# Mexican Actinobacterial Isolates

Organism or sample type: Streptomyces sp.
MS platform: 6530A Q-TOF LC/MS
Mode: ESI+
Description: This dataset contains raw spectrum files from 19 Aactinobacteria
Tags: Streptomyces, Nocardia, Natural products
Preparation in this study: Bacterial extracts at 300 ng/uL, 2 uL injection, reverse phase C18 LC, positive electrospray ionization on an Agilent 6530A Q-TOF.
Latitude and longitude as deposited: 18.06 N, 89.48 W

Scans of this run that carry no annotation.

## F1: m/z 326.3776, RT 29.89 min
326.374,100; 186.222,51

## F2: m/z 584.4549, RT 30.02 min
283.264,100; 102.093,64; 340.325,41; 84.081,23; 81.067,17; 123.112,11; 284.079,9; 145.048,9; 341.392,6

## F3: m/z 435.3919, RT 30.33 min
100.073,100; 58.030,39; 93.339,16; 58.565,6

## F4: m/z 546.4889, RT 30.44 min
546.486,100; 128.104,90; 336.281,83; 528.469,67; 142.118,53; 93.070,41; 304.268,26; 463.429,22; 192.091,11

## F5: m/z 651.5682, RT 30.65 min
115.086,100; 263.229,23; 377.312,20

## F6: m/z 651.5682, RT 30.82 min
115.085,100; 377.317,54; 262.980,25; 219.213,7

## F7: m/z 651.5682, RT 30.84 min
115.083,100; 161.135,76; 97.082,39; 175.146,23; 375.446,7; 378.314,5

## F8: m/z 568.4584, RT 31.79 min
368.358,100; 311.293,74; 69.068,44; 123.112,41; 57.073,32; 102.097,20; 315.736,8; 394.380,7; 315.191,6; 51.078,5

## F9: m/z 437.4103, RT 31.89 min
100.074,100; 100.879,17; 381.949,6; 283.906,6

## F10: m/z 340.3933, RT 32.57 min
340.394,100; 293.688,9; 190.034,9

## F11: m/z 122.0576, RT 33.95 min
80.050,100; 81.597,12; 81.049,5

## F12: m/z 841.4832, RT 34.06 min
286.993,100; 423.197,50; 305.007,36; 268.982,30; 437.194,29; 287.192,26; 97.096,9; 841.483,8; 142.947,8; 109.098,8; 415.201,8
